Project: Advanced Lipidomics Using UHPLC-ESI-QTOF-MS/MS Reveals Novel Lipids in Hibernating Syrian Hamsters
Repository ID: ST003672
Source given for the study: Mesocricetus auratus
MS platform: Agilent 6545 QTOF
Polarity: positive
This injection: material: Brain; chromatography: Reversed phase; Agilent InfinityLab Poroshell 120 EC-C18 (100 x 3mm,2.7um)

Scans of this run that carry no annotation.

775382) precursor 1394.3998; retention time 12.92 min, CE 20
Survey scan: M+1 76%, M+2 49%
m/z	rel_int
59.060	1.00
734.791	0.22
1218.830	0.19
1234.211	0.16
1292.487	0.14
1394.396	0.09
1176.103	0.09
997.820	0.09
1268.666	0.09
1094.359	0.08

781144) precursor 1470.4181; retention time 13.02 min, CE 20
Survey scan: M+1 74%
m/z	rel_int
59.060	1.00
1470.411	0.09
1317.350	0.08
1432.657	0.06
1233.992	0.05
1337.474	0.05
900.404	0.04
1405.922	0.04

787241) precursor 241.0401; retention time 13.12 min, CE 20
m/z	rel_int
76.997	1.00
46.987	0.21
163.111	0.04

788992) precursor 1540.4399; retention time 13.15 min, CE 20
m/z	rel_int
59.060	1.00
1540.443	0.10

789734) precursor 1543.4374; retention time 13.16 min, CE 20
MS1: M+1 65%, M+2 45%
m/z	rel_int
59.061	1.00
1543.433	0.16
42.033	0.07
1439.619	0.07
107.136	0.05
1330.770	0.04
1499.703	0.04
1319.002	0.04

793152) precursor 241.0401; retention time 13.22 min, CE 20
m/z	rel_int
76.997	1.00
46.987	0.18
121.067	0.05

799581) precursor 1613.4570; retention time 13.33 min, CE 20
m/z	rel_int
59.061	1.00
1613.452	0.18
1536.928	0.08
1580.073	0.06
1500.892	0.06
1481.844	0.06
1597.475	0.05
1569.028	0.04

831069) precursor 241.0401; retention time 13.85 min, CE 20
m/z	rel_int
76.998	1.00
55.019	0.14
105.027	0.11
207.155	0.09
185.115	0.09
46.988	0.08
104.992	0.08

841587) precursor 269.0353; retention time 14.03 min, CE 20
m/z	rel_int
104.993	1.00
46.987	0.24
105.027	0.21
43.056	0.18
103.013	0.05
83.085	0.05
209.198	0.03

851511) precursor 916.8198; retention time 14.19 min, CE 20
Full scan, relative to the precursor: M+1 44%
m/z	rel_int
59.061	1.00
784.955	0.11
447.997	0.09
43.030	0.08
763.877	0.06
744.755	0.06
329.992	0.04

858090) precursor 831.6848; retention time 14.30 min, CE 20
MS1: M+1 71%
m/z	rel_int
831.685	1.00
59.062	0.22
80.951	0.18
518.038	0.09
700.266	0.07
213.009	0.06
204.935	0.06
170.154	0.06
355.072	0.05
533.043	0.02

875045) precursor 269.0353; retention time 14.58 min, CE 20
m/z	rel_int
104.993	1.00
105.027	0.17
59.062	0.15
121.099	0.14
46.987	0.13
58.063	0.06
133.100	0.05

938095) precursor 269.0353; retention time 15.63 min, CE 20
m/z	rel_int
104.992	1.00
105.027	0.12
55.055	0.10
186.914	0.06
46.987	0.05

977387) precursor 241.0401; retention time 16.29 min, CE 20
m/z	rel_int
76.998	1.00
46.987	0.25
179.153	0.05
97.073	0.03
104.989	0.03

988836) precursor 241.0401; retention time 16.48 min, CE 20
m/z	rel_int
76.998	1.00
46.987	0.11
91.052	0.10
93.073	0.08
104.992	0.06
149.162	0.05
43.056	0.04
126.976	0.03

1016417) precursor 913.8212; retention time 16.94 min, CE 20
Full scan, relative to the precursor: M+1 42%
m/z	rel_int
913.821	1.00
59.061	0.23
715.925	0.14
694.036	0.12
258.979	0.11
752.954	0.08
780.968	0.08
722.030	0.07
738.019	0.07
765.954	0.06

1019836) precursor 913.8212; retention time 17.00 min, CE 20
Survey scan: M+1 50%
m/z	rel_int
913.816	1.00
136.961	0.18
262.196	0.12
738.025	0.11
713.465	0.11
571.987	0.07
548.775	0.07
651.003	0.06
694.024	0.05
157.075	0.05

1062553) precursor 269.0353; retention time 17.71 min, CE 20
m/z	rel_int
104.992	1.00
105.030	0.34
234.073	0.12
46.987	0.09

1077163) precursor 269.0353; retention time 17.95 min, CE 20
m/z	rel_int
104.993	1.00
105.029	0.14
205.159	0.07
168.143	0.03
46.987	0.03

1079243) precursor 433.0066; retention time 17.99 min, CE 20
m/z	rel_int
104.992	1.00
186.993	0.44
105.028	0.42
415.256	0.40
73.064	0.22
45.033	0.21
135.020	0.18
351.311	0.17
133.088	0.15
312.298	0.06
